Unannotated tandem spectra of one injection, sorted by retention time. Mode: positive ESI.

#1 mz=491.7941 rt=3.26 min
89.0588[100] | 133.0861[70] | 166.0881[24] | 177.1137[51] | 187.0953[11] | 188.1037[19] | 199.1293[11] | 207.0485[12] | 210.0976[12] | 210.1171[24] | 221.1358[30] | 232.1281[21] | 233.0758[16] | 233.1405[14] | 243.1215[11] | 243.1506[14] | 468.6748[12] | 469.2454[13] | 471.1406[13] | 472.2885[11] | 483.2750[29] | 483.7876[25]

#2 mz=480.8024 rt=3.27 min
89.0584[66] | 102.0695[18] | 125.0579[13] | 133.0856[100] | 134.0894[22] | 139.0745[19] | 144.0757[13] | 145.0230[14] | 155.0970[15] | 177.1112[43] | 210.1152[26] | 221.1349[27] | 232.1295[19] | 243.1475[15] | 254.1456[20] | 265.1650[14] | 333.1638[12] | 337.1023[12] | 449.7702[13] | 478.2625[19] | 479.1376[20] | 479.2684[20]

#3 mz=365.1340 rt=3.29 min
86.0973[2] | 148.0797[2] | 178.9988[3] | 197.0162[2] | 198.0033[2] | 206.0003[2] | 209.0689[2] | 215.0203[5] | 223.0835[2] | 243.1018[2] | 247.0829[2] | 248.9456[1] | 280.1163[2] | 280.2923[2] | 293.1276[2] | 318.3474[2] | 335.1883[2] | 336.9608[2] | 345.1917[2] | 346.1052[2] | 363.1756[4] | 365.1360[100]

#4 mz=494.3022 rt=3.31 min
80.0546[11] | 89.0591[41] | 101.0657[6] | 102.0680[7] | 124.0803[11] | 133.0864[49] | 146.0907[7] | 155.1054[9] | 168.1082[4] | 177.1104[22] | 184.0712[4] | 199.1270[13] | 221.1375[6] | 265.1648[5] | 315.2280[4] | 474.3587[100] | 475.3686[22] | 476.3596[7] | 491.2385[4] | 492.2128[4] | 492.2651[4] | 494.3093[5]

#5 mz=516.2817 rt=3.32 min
89.0586[28] | 90.0641[9] | 95.0897[6] | 133.0843[11] | 147.1131[8] | 155.0950[7] | 177.1140[23] | 193.1602[12] | 203.1323[6] | 211.1658[22] | 212.1713[7] | 233.0815[10] | 243.1480[7] | 398.4592[6] | 420.0409[5] | 434.2726[8] | 505.8044[16] | 513.2741[16] | 513.7951[7] | 514.2664[7] | 514.3196[6] | 516.2830[100]

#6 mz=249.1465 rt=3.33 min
105.0322[5] | 119.0503[2] | 123.1100[3] | 133.1080[3] | 139.0827[4] | 140.1104[3] | 143.0141[3] | 158.0165[3] | 167.0494[3] | 169.0579[3] | 179.0020[5] | 180.0639[3] | 186.9220[2] | 187.1199[2] | 195.0675[5] | 202.0193[3] | 204.9928[2] | 205.0139[4] | 215.0196[3] | 223.0163[3] | 231.1434[4] | 249.1462[100]

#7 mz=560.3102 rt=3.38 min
89.0581[10] | 133.0852[14] | 149.0601[2] | 166.0922[9] | 177.0521[2] | 177.1136[8] | 183.0846[4] | 188.1036[4] | 210.1151[4] | 219.1270[2] | 232.1326[3] | 254.1399[4] | 277.1016[3] | 317.1006[3] | 337.1099[3] | 549.3189[11] | 549.8216[6] | 557.3016[11] | 557.8312[18] | 558.2806[4] | 558.3396[16] | 560.3085[100]

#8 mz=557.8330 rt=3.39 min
89.0592[100] | 133.0842[70] | 155.0995[16] | 177.1112[49] | 181.0543[16] | 199.1253[20] | 221.1394[25] | 232.1168[18] | 243.1549[19] | 254.1466[23] | 259.0888[17] | 265.1669[25] | 337.0932[16] | 353.2143[26] | 468.2861[16] | 497.1045[18] | 507.2294[16] | 549.3144[39] | 555.1963[17] | 555.2805[16] | 556.2003[18] | 557.8358[50]

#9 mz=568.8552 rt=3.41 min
89.0591[100] | 124.0814[11] | 133.0848[67] | 134.0888[7] | 144.0743[9] | 166.0897[11] | 177.1114[43] | 184.0738[10] | 188.1012[34] | 199.1296[12] | 210.1018[12] | 221.1377[15] | 232.1313[15] | 254.1403[15] | 265.1649[22] | 277.1523[9] | 287.1830[7] | 337.1072[17] | 353.2134[8] | 560.3423[7] | 566.3730[7] | 567.2953[14]

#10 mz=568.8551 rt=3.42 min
89.0567[32] | 133.0841[100] | 144.0804[18] | 151.0726[14] | 175.0984[13] | 177.1118[46] | 188.1010[21] | 210.1184[26] | 219.1238[13] | 232.1260[18] | 243.1500[19] | 261.1107[14] | 331.0907[15] | 337.0997[26] | 395.1110[13] | 397.1867[15] | 407.1220[15] | 418.0757[13] | 537.7930[14] | 560.3399[23] | 566.2966[23] | 567.3027[37]

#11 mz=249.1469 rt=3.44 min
81.0688[6] | 97.9667[4] | 113.0916[5] | 120.0789[6] | 122.0275[6] | 124.0784[6] | 155.0883[13] | 157.0543[4] | 157.1241[6] | 169.0768[6] | 185.1170[5] | 193.0829[5] | 197.0138[9] | 202.0901[6] | 213.0951[9] | 213.1418[5] | 215.0253[12] | 221.0751[6] | 223.0241[5] | 230.1238[4] | 247.0882[11] | 249.1458[100]

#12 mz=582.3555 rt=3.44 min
87.0443[30] | 89.0588[83] | 102.0677[19] | 107.0706[8] | 111.0712[14] | 133.0847[100] | 134.0895[11] | 155.0974[26] | 177.1113[68] | 178.1209[9] | 199.1259[12] | 219.1267[10] | 221.1374[28] | 243.1508[26] | 265.1632[15] | 267.1543[14] | 279.1244[11] | 317.1006[11] | 337.1041[9] | 365.1239[8] | 579.3491[13] | 580.3531[15]

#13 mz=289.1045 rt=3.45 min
85.0982[7] | 125.0971[5] | 128.1164[6] | 133.1000[8] | 143.1120[7] | 151.0970[5] | 166.0872[14] | 175.1553[6] | 182.0817[6] | 196.0964[5] | 228.1374[8] | 231.0624[28] | 233.1566[5] | 244.0411[7] | 255.1481[7] | 263.1403[6] | 265.0829[8] | 271.1556[11] | 279.0983[6] | 287.0701[6] | 287.2153[6] | 289.1062[100]

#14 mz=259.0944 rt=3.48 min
91.0545[4] | 114.8462[7] | 119.0857[4] | 121.0682[4] | 123.1144[6] | 129.0188[4] | 146.0618[4] | 171.0696[5] | 183.0345[7] | 185.1306[4] | 203.1106[4] | 204.1393[5] | 213.0664[5] | 225.1477[3] | 227.7835[7] | 230.1263[4] | 239.1126[4] | 243.1044[4] | 256.8544[3] | 259.0947[100]

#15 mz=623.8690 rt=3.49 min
80.0540[17] | 89.0584[76] | 102.0693[12] | 117.0875[14] | 133.0889[52] | 155.0998[18] | 177.1117[28] | 221.1378[26] | 254.1445[14] | 265.1648[12] | 275.1430[14] | 299.1390[16] | 307.1471[14] | 309.1577[15] | 466.2312[15] | 468.2509[18] | 593.3307[30] | 594.3417[15] | 595.3333[13] | 615.3596[16] | 622.0270[100] | 623.8687[50]

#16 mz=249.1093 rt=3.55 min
95.0474[6] | 98.9760[6] | 107.0501[28] | 107.0759[6] | 108.0497[5] | 111.0312[8] | 145.1046[6] | 158.9969[14] | 162.0644[5] | 167.1086[7] | 173.0453[9] | 177.0053[19] | 182.0219[10] | 188.0699[6] | 191.0168[7] | 203.0221[5] | 210.7878[7] | 215.0970[8] | 222.1002[7] | 226.9481[11] | 246.0871[10] | 249.1119[100]

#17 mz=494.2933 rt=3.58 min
184.0701[3] | 396.3251[46] | 397.3357[10] | 414.3374[100] | 415.3389[31] | 474.3675[5] | 475.3768[3] | 491.2461[4] | 492.3616[4] | 494.2952[71]

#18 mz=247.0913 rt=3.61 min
105.0513[7] | 109.1005[9] | 110.9276[7] | 126.0574[6] | 143.0502[9] | 145.1025[8] | 162.9932[8] | 167.1140[6] | 185.0888[5] | 189.0950[9] | 193.0199[7] | 202.1278[8] | 212.1391[7] | 215.0162[5] | 219.1702[5] | 226.1018[10] | 231.1194[8] | 243.9488[5] | 245.1168[6] | 247.0914[100]

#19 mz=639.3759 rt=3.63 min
166.0863[17] | 177.0664[10] | 189.1244[10] | 277.1722[11] | 285.1566[14] | 301.1504[13] | 313.0684[11] | 313.1631[11] | 330.1573[11] | 335.1852[11] | 343.1687[26] | 344.1727[35] | 345.1844[14] | 346.1830[11] | 411.1537[17] | 468.2477[77] | 469.2520[21] | 591.3264[12] | 593.3342[100] | 594.3375[37] | 637.3670[16] | 639.3808[58]

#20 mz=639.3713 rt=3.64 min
129.0654[15] | 159.1104[15] | 167.0835[27] | 283.1525[22] | 285.1564[24] | 295.1430[14] | 337.1008[19] | 337.1294[19] | 343.1611[22] | 344.1759[65] | 345.1692[20] | 365.1350[22] | 467.2440[19] | 468.2460[100] | 469.2478[32] | 489.1947[18] | 533.1195[15] | 593.3317[75] | 594.3076[26] | 594.3355[25] | 637.3447[21] | 639.3755[53]

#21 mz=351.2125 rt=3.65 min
136.0895[2] | 149.0602[2] | 153.0873[4] | 163.0779[2] | 169.0234[2] | 177.0896[2] | 195.1032[2] | 211.1301[2] | 243.0919[2] | 243.8964[2] | 281.8580[2] | 290.0973[2] | 305.1623[3] | 322.0949[2] | 333.1996[4] | 333.2944[2] | 335.1100[2] | 337.1680[2] | 349.1631[4] | 349.1980[22] | 349.3372[2] | 351.2147[100]

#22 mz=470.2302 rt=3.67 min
133.0863[5] | 138.0544[5] | 163.0752[6] | 174.0943[6] | 183.1023[7] | 184.1005[4] | 213.1423[4] | 233.0816[5] | 261.1121[4] | 266.1273[4] | 281.1294[5] | 327.1330[5] | 345.1430[100] | 346.1463[18] | 347.1512[9] | 415.3364[4] | 434.2519[5] | 435.2699[6] | 467.2199[4] | 468.2231[4] | 468.2864[5] | 470.2246[38]

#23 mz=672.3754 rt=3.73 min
163.0768[7] | 216.0447[6] | 290.1616[9] | 291.1697[6] | 304.1832[9] | 335.1781[8] | 337.0970[8] | 350.1880[6] | 362.1901[14] | 363.1995[14] | 364.2062[7] | 386.9312[6] | 404.1457[6] | 422.2096[29] | 423.2169[34] | 431.2722[7] | 488.2836[16] | 547.2896[7] | 548.3026[26] | 549.2993[8] | 670.3588[16] | 672.3712[100]

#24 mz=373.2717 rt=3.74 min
81.0683[10] | 133.1021[13] | 149.0567[20] | 155.1130[14] | 157.0988[7] | 163.0749[11] | 171.1203[9] | 199.0976[9] | 199.1364[8] | 213.1616[14] | 227.1483[8] | 231.1712[11] | 245.1478[8] | 258.1331[7] | 282.0871[13] | 302.1268[8] | 331.1280[10] | 337.1290[9] | 355.2646[100] | 356.2713[23] | 357.2622[9] | 373.2709[50]

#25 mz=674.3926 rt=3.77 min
125.0591[5] | 151.0811[8] | 183.1124[5] | 257.1310[16] | 289.1512[5] | 304.1872[5] | 309.0728[5] | 335.1879[9] | 335.2269[7] | 337.1054[16] | 343.1595[6] | 346.3484[5] | 365.1272[19] | 366.1403[6] | 371.2082[5] | 424.2229[25] | 425.2169[7] | 447.1451[5] | 549.3093[23] | 550.3138[12] | 672.3835[11] | 674.3911[100]

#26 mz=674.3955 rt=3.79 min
83.0525[8] | 163.0789[21] | 177.0948[8] | 206.0885[8] | 300.3478[9] | 303.1693[8] | 337.1004[18] | 365.1359[43] | 371.2082[9] | 407.2094[10] | 424.2303[21] | 425.2336[9] | 459.9706[9] | 494.2056[9] | 494.2916[8] | 509.7145[10] | 549.2994[15] | 594.3016[8] | 653.3698[10] | 671.2204[9] | 672.3823[17] | 674.3937[100]

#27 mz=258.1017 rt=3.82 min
105.0343[31] | 117.0005[9] | 133.0159[9] | 137.1362[9] | 149.0714[10] | 160.9636[11] | 160.9872[23] | 163.0728[66] | 164.0786[44] | 165.0807[10] | 179.0015[25] | 181.0113[9] | 197.0097[40] | 198.0219[9] | 211.0759[11] | 215.0202[30] | 230.0266[11] | 231.0866[9] | 238.0946[31] | 240.1274[22] | 255.0549[9] | 258.0998[100]

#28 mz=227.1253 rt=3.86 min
80.0559[8] | 104.0304[13] | 105.0313[10] | 109.1024[9] | 123.1200[10] | 138.0444[10] | 143.0932[12] | 149.0590[37] | 151.0893[8] | 153.0919[9] | 163.9452[7] | 172.0455[9] | 172.0944[8] | 175.1001[15] | 185.0820[8] | 191.1754[8] | 199.0641[8] | 209.1550[9] | 211.1373[8] | 217.1162[9] | 220.0600[14] | 227.1284[100]

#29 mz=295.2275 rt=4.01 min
79.0540[14] | 95.0841[27] | 97.0986[17] | 99.0776[29] | 105.0315[18] | 107.0837[21] | 111.0794[18] | 119.0832[14] | 123.0786[17] | 127.1158[16] | 147.1154[25] | 149.0538[16] | 151.1108[17] | 163.1133[35] | 179.0023[25] | 189.1089[45] | 197.0069[20] | 215.0227[17] | 259.2033[29] | 277.2184[100] | 278.2210[36] | 295.2289[72]

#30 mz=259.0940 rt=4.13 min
259.0939[100]

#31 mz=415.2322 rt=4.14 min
85.0634[5] | 97.0989[9] | 109.0988[7] | 120.0835[5] | 125.0947[29] | 135.0825[5] | 137.0954[5] | 147.1219[5] | 149.0613[17] | 150.1413[8] | 171.1023[7] | 188.9811[6] | 189.1134[22] | 227.1283[11] | 230.1270[8] | 235.1290[5] | 259.0986[8] | 260.1027[6] | 261.1098[13] | 270.1352[5] | 379.2171[5] | 415.2341[100]

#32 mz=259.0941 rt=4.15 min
248.0899[1] | 259.0936[100]

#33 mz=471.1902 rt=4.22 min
81.0679[12] | 149.0611[12] | 152.1634[10] | 163.0756[12] | 209.1374[8] | 221.1341[10] | 225.1736[9] | 227.0601[8] | 233.0792[34] | 245.0703[23] | 245.1361[11] | 261.1083[79] | 262.1129[34] | 263.0834[19] | 294.0772[9] | 301.0957[11] | 319.1025[14] | 370.1302[9] | 393.0767[9] | 407.2219[9] | 419.2389[9] | 471.1903[100]

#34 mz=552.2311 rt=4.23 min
184.0738[10] | 188.1037[6] | 219.1724[7] | 335.1541[6] | 395.2217[8] | 401.0887[8] | 413.2371[39] | 414.2406[20] | 431.2512[21] | 449.2516[9] | 455.3531[10] | 456.3621[7] | 493.1959[9] | 494.1809[7] | 511.2002[35] | 512.2063[10] | 529.2155[100] | 530.2168[37] | 531.2153[11] | 547.2072[13] | 547.2314[18] | 548.2368[7]

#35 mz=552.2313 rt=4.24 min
159.1176[5] | 176.0791[5] | 219.1793[5] | 301.1448[7] | 338.1222[7] | 395.2249[37] | 396.2313[12] | 413.2359[60] | 414.2404[20] | 431.2455[26] | 432.2531[7] | 449.2631[26] | 493.1945[26] | 507.3087[5] | 511.2018[26] | 512.1854[6] | 512.2098[7] | 529.2160[100] | 530.2241[19] | 531.2135[11] | 547.2274[25] | 548.2135[7]

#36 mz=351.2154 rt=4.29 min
84.0802[5] | 99.0838[6] | 119.0843[5] | 123.1236[7] | 131.0724[5] | 133.0902[6] | 149.0580[5] | 151.0819[7] | 152.1275[6] | 181.0611[9] | 224.1407[5] | 247.0969[5] | 265.0811[5] | 266.1021[5] | 305.1241[5] | 321.0618[6] | 332.6870[9] | 335.2283[6] | 342.7135[5] | 349.1548[6] | 349.1959[28] | 351.2155[100]

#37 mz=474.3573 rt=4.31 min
124.1109[5] | 133.1013[5] | 149.0565[5] | 149.0963[6] | 161.1337[10] | 162.1328[7] | 227.1323[8] | 233.0748[5] | 255.2063[11] | 261.1130[16] | 273.2198[61] | 274.2265[15] | 355.1835[5] | 379.3034[5] | 385.3132[12] | 386.3195[8] | 396.3271[10] | 414.3383[74] | 415.3398[28] | 416.3425[8] | 457.3586[6] | 474.3631[100]

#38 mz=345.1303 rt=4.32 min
105.0333[27] | 122.0958[5] | 135.0437[13] | 136.0470[8] | 139.0730[6] | 149.0607[36] | 157.1197[7] | 163.0751[100] | 164.0797[19] | 173.1107[7] | 179.0723[61] | 180.0718[8] | 227.1214[5] | 233.1489[6] | 234.0832[6] | 244.1245[6] | 258.1236[6] | 271.1168[6] | 307.2288[6] | 311.2297[7] | 313.0762[9] | 345.1328[94]

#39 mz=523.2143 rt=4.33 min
117.0697[6] | 121.1049[5] | 124.0789[4] | 133.1022[5] | 143.0829[5] | 183.1179[7] | 201.1264[9] | 215.1960[4] | 255.1209[5] | 283.2510[4] | 321.1644[5] | 359.1928[4] | 404.1801[5] | 463.1957[19] | 465.2042[4] | 487.3593[5] | 520.2123[5] | 520.2955[6] | 521.2603[7] | 521.3019[13] | 521.3378[13] | 523.2167[100]

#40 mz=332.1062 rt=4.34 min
105.0339[3] | 122.0034[3] | 139.9850[3] | 140.0147[34] | 149.0596[88] | 150.0632[10] | 158.0280[3] | 177.0304[27] | 201.9702[3] | 276.0443[4] | 332.1064[100]

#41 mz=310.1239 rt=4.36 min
100.0203[45] | 116.0162[44] | 117.0214[4] | 118.0309[47] | 127.1102[4] | 139.0523[6] | 159.1140[4] | 166.9305[8] | 166.9561[100] | 167.9619[4] | 184.9659[19] | 197.9981[8] | 223.0161[17] | 224.0246[4] | 245.0742[4] | 254.0580[18] | 275.1968[5] | 279.0844[12] | 291.1954[5] | 293.2060[6] | 308.1805[4] | 310.1257[39]

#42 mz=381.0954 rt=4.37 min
93.0689[13] | 102.0946[10] | 105.0312[12] | 109.0995[7] | 126.0891[7] | 136.0718[7] | 149.0612[12] | 209.1144[12] | 217.1588[8] | 233.0593[8] | 242.9934[10] | 255.0602[15] | 264.2074[9] | 282.1205[9] | 301.2182[9] | 319.1942[8] | 347.1710[11] | 354.1723[12] | 361.1356[8] | 361.2421[14] | 367.1497[11] | 381.0967[100]

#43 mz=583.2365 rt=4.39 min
117.0689[6] | 128.0600[6] | 131.0839[5] | 147.0852[4] | 155.0818[5] | 159.1154[7] | 201.1283[9] | 202.1317[7] | 267.1591[5] | 303.1105[5] | 337.1105[10] | 361.1601[4] | 381.1978[5] | 403.1665[8] | 463.1957[19] | 464.1981[9] | 523.2111[17] | 524.2156[6] | 579.8120[5] | 581.3060[5] | 581.3726[10] | 583.2383[100]

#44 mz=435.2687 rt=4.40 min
109.0988[8] | 121.1020[8] | 131.0912[6] | 149.1289[5] | 169.0977[6] | 187.1091[6] | 205.0457[6] | 262.1140[6] | 263.0978[6] | 275.1548[6] | 300.1091[9] | 306.1562[5] | 307.2400[6] | 318.1591[5] | 337.2200[5] | 345.2456[7] | 346.2841[6] | 375.2579[7] | 397.3015[5] | 415.0101[6] | 433.2569[44] | 435.2742[100]

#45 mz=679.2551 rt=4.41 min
81.0357[4] | 83.0474[7] | 146.0591[4] | 150.0569[4] | 169.0699[5] | 177.1130[4] | 184.0732[7] | 306.1006[4] | 330.0111[3] | 333.0148[4] | 337.0309[4] | 337.1044[69] | 338.1068[14] | 365.1333[100] | 366.1355[25] | 367.1754[4] | 441.5241[4] | 520.2943[4] | 524.2381[4] | 528.8155[4] | 677.3615[4] | 677.4060[7]

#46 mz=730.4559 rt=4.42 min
189.0526[5] | 228.2568[4] | 266.7844[5] | 313.1884[10] | 343.1721[5] | 420.2645[5] | 422.2028[4] | 461.2781[5] | 478.2717[12] | 479.2833[14] | 480.2799[31] | 481.2933[8] | 487.3340[4] | 490.2948[5] | 531.3322[5] | 604.3709[7] | 605.3065[5] | 605.3654[28] | 606.3713[7] | 727.4160[11] | 728.4383[51] | 730.4534[100]

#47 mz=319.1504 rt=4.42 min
93.0687[7] | 98.9738[7] | 111.0111[8] | 129.0711[7] | 150.0384[8] | 150.0639[13] | 154.9432[8] | 168.1930[11] | 179.0003[8] | 186.0585[8] | 195.0251[10] | 197.1093[7] | 202.1098[9] | 204.1326[7] | 215.0211[8] | 219.0198[7] | 268.0990[8] | 277.1795[8] | 283.0223[12] | 295.0477[8] | 303.0726[7] | 319.1543[100]

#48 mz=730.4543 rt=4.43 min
149.0564[6] | 195.1011[6] | 343.1638[7] | 418.2467[9] | 436.2309[6] | 438.2736[5] | 478.2738[8] | 479.2745[27] | 480.2815[17] | 481.2862[9] | 485.3219[6] | 489.2712[5] | 545.3455[6] | 555.1584[5] | 573.2134[5] | 604.3669[13] | 605.3716[28] | 606.3634[10] | 607.3800[6] | 727.4260[9] | 728.4430[100] | 730.4540[97]

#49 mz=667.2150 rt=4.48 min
337.1051[49] | 338.1087[15] | 353.0989[100] | 353.2303[3] | 354.1027[21] | 355.0941[3]

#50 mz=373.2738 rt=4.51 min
121.0996[9] | 143.1003[8] | 149.0602[24] | 158.1113[8] | 159.1158[16] | 171.1195[7] | 192.1459[8] | 209.1502[8] | 227.1781[8] | 245.1544[9] | 247.1698[13] | 251.1833[12] | 262.1961[10] | 296.1001[8] | 305.0461[8] | 328.1049[8] | 337.2503[9] | 355.2131[10] | 355.2627[61] | 356.2668[12] | 371.2387[17] | 373.2762[100]

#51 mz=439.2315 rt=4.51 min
79.0574[4] | 145.1085[4] | 148.1170[5] | 179.1130[4] | 183.1266[4] | 204.1742[12] | 210.1438[4] | 211.0788[6] | 215.0647[5] | 215.1473[5] | 235.2500[5] | 261.0549[5] | 276.1980[14] | 277.2020[7] | 339.1858[4] | 339.2330[7] | 361.2783[4] | 389.6841[4] | 437.1408[5] | 437.2538[4] | 437.2999[27] | 439.2320[100]

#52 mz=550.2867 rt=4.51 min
137.0593[23] | 147.0406[9] | 177.0559[16] | 207.0616[7] | 233.0765[19] | 249.0635[9] | 258.1129[7] | 261.1111[13] | 332.0810[7] | 333.1978[7] | 337.1015[100] | 338.1090[29] | 339.1047[8] | 380.6912[8] | 388.1564[9] | 392.1511[13] | 416.2464[8] | 455.2090[9] | 532.3069[8] | 547.3129[13] | 547.3615[25] | 548.3681[15]

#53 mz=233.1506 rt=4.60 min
97.0946[6] | 105.0316[14] | 115.0779[7] | 116.0576[6] | 136.9316[7] | 138.9819[5] | 175.1132[4] | 197.0175[5] | 202.0916[8] | 203.0969[7] | 209.0603[9] | 215.0202[9] | 216.9401[8] | 217.1206[8] | 227.0780[4] | 229.0757[8] | 231.0856[6] | 233.1507[100]

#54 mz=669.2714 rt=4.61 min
141.0687[4] | 143.0874[5] | 169.1004[15] | 176.0686[4] | 227.1454[9] | 228.1455[3] | 246.0714[13] | 287.1655[3] | 301.1620[4] | 337.1024[12] | 353.1004[15] | 354.0906[4] | 369.1727[5] | 489.2089[6] | 509.2087[3] | 528.1996[4] | 546.2060[3] | 549.2334[20] | 609.2529[18] | 610.2531[9] | 667.3796[4] | 669.2747[100]

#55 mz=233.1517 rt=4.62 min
84.0868[8] | 95.0500[8] | 105.0341[14] | 109.0268[5] | 119.0876[7] | 140.0811[7] | 152.9525[6] | 165.9240[5] | 173.1263[9] | 174.9908[9] | 175.0745[7] | 197.0134[14] | 201.1199[9] | 209.0768[18] | 209.1217[6] | 210.0998[7] | 220.0033[6] | 220.0996[9] | 227.0575[5] | 233.1526[100]

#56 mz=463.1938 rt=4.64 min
109.0633[1] | 157.0860[3] | 163.1187[1] | 181.0545[2] | 193.1534[2] | 221.1082[2] | 233.0735[3] | 234.1931[1] | 241.2062[1] | 275.1859[2] | 294.1125[1] | 333.6814[2] | 336.1307[2] | 347.1096[10] | 369.1341[1] | 431.3265[2] | 438.1584[1] | 453.1804[2] | 461.2227[2] | 461.2581[3] | 461.2883[3] | 463.1930[100]

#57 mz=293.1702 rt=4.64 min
93.0707[24] | 105.0294[5] | 111.0815[9] | 123.0410[30] | 127.1120[5] | 165.0875[8] | 174.1483[7] | 176.0687[5] | 177.0892[7] | 180.9754[6] | 183.1021[32] | 189.0401[5] | 189.0534[6] | 199.1147[6] | 215.0210[7] | 235.1236[10] | 240.1726[5] | 243.1783[5] | 257.1004[6] | 259.2060[5] | 291.1980[16] | 293.1728[100]

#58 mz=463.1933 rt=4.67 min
79.0522[2] | 97.1019[1] | 183.0982[2] | 219.1739[2] | 227.1242[1] | 239.0149[1] | 243.0852[2] | 255.1640[2] | 266.1767[2] | 269.1042[2] | 271.1613[1] | 336.1188[3] | 347.1115[5] | 362.2662[3] | 442.2207[2] | 442.7349[1] | 443.2647[4] | 444.2674[1] | 445.3187[2] | 461.2052[1] | 461.2632[6] | 463.1942[100]

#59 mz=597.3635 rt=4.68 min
137.1003[5] | 149.0614[11] | 163.1170[5] | 165.0717[6] | 169.1065[6] | 180.1020[100] | 181.1059[14] | 231.1731[9] | 270.1496[5] | 285.0791[6] | 303.1697[17] | 305.1867[40] | 305.6693[6] | 349.1678[6] | 363.1184[5] | 365.1540[7] | 435.2123[6] | 594.3440[8] | 595.2251[9] | 595.2631[9] | 595.3445[14] | 597.3593[56]

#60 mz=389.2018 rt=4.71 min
140.0040[7] | 149.0099[8] | 149.0580[4] | 154.0027[16] | 163.0079[5] | 182.0347[16] | 183.0312[6] | 190.9864[4] | 191.0381[9] | 210.0648[24] | 219.0529[17] | 237.0666[4] | 238.0964[68] | 247.1019[7] | 265.0605[7] | 266.1289[100] | 275.1349[5] | 303.1126[5] | 307.0018[7] | 321.1222[6] | 345.0434[4] | 363.0608[7]

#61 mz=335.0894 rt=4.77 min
89.0606[5] | 105.0216[4] | 108.0900[4] | 123.0455[5] | 141.1268[5] | 149.0593[10] | 150.0628[15] | 163.0789[5] | 171.0363[4] | 177.0281[3] | 191.0612[4] | 214.1622[3] | 225.1657[4] | 237.0383[4] | 237.0722[3] | 253.0255[4] | 269.2559[4] | 304.0978[4] | 328.9413[4] | 333.1700[9] | 333.2139[10] | 335.0910[100]

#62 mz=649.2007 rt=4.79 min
335.0887[17] | 336.0909[5] | 337.1056[100] | 338.1094[18]

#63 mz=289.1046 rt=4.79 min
81.0702[6] | 83.0888[10] | 106.0870[6] | 131.0514[9] | 135.0435[6] | 149.0571[6] | 150.0886[7] | 158.9832[6] | 159.0449[6] | 168.0707[7] | 171.0824[5] | 174.0668[8] | 193.1604[6] | 202.0577[8] | 223.0677[5] | 232.2702[6] | 253.1727[6] | 264.1691[5] | 271.2342[6] | 277.0777[6] | 287.1624[5] | 289.1062[100]

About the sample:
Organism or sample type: Homo sapiens
Mass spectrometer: maXis
Preparation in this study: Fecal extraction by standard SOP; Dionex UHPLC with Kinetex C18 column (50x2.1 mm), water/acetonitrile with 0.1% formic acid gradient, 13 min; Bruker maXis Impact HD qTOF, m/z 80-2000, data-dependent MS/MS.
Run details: material: feces
Study: Danone fermentation study
Accession: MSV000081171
